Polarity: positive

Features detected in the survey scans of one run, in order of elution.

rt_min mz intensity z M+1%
17.77 576.501 5.5e1 - -
17.77 562.495 5.2e1 - -
17.77 670.568 2.9e1 - -
17.77 546.449 2.6e1 - -
17.77 1045.671 2.2e1 - -
17.77 585.461 2.1e1 - -
17.78 273.160 4.2e1 - -
17.78 633.564 3.7e1 - -
17.78 581.547 3.2e1 - -
17.78 659.562 2.8e1 - -
17.78 533.453 2.8e1 - -
17.78 537.477 2.7e1 - -
17.78 730.651 2.4e1 - -
17.78 542.521 2.4e1 - -
17.78 694.669 2.3e1 - -
17.78 650.602 5.6e1 - -
17.78 652.625 5.1e1 - -
17.78 588.515 4.1e1 - -
17.78 574.494 3.9e1 - -
17.78 526.492 3.6e1 - -
17.78 242.920 2.7e1 - -
17.79 646.584 5.4e1 - -
17.79 605.541 4.2e1 - -
17.79 651.597 4.0e1 - -
17.79 677.622 3.0e1 - -
17.79 105.958 2.8e1 - -
17.79 665.636 2.8e1 - -
17.81 105.961 4.6e1 - -
17.81 670.587 3.7e1 - -
17.82 484.809 4.3e1 - -
17.82 117.966 4.3e1 - -
17.83 102.513 5.4e1 - -
17.83 434.694 1.8e1 - -
17.84 158.005 5.5e1 - -
17.84 183.963 4.3e1 - -
17.86 163.992 2.1e1 - -
17.88 629.543 8.1e0 - -
17.89 479.679 2.6e1 - -
17.89 398.713 2.0e1 - -
17.89 214.891 1.8e1 - -
17.89 133.931 4.1e1 - -
17.89 139.472 1.8e1 - -
17.89 498.657 9.1e0 - -
17.90 420.764 3.8e1 - -
17.90 130.012 3.1e1 - -
17.91 124.962 2.2e1 - -
17.91 199.984 2.2e1 - -
17.91 143.045 1.6e1 - -
17.93 156.970 5.7e1 - -
17.93 149.957 4.6e1 - -
17.93 126.967 3.7e1 - -
17.93 102.020 2.9e1 - -
17.93 195.992 1.6e1 - -
17.93 400.765 9.5e0 - -
17.94 184.979 4.2e1 - -
17.94 363.776 3.4e1 - -
17.94 109.024 2.1e1 - -
17.94 160.970 1.8e1 - -
17.94 187.955 1.6e1 - -
17.94 121.963 1.1e1 - -
17.94 304.880 4.4e1 - -
17.94 300.882 3.4e1 - -
17.94 276.886 2.0e1 - -
17.94 138.999 1.8e1 - -
17.94 176.978 1.8e1 - -
17.94 328.883 1.1e1 - -
17.95 143.963 3.7e1 - -
17.95 110.524 3.2e1 - -
17.95 451.750 2.1e1 - -
17.95 151.957 1.8e1 - -
17.95 200.994 1.8e1 - -
17.95 141.001 1.7e1 - -
17.95 127.971 1.7e1 - -
17.95 318.785 1.3e1 - -
17.96 408.771 4.9e1 - -
17.96 291.854 1.3e1 - -
17.97 263.857 2.7e1 - -
17.98 144.987 3.1e1 - -
17.99 131.976 2.4e1 - -
17.99 115.969 3.8e1 - -
17.99 443.735 7.1e0 - -
18.00 386.807 2.5e1 - -
18.00 126.962 2.5e1 - -
18.00 127.460 1.8e1 - -
18.00 134.479 1.2e1 - -
18.00 427.748 1.1e1 - -
18.01 129.963 1.6e1 - -
18.02 145.936 3.9e1 - -
18.02 338.829 3.2e1 - -
18.02 185.965 3.1e1 - -
18.02 110.522 2.0e1 - -
18.02 151.952 1.0e1 - -
18.03 455.734 2.4e1 - -
18.03 152.997 1.8e1 - -
18.03 109.024 1.2e1 - -
18.03 187.964 1.1e1 - -
18.04 169.978 4.1e1 - -
18.04 293.836 3.8e1 - -
18.04 210.922 2.8e1 - -
18.04 223.908 2.1e1 - -
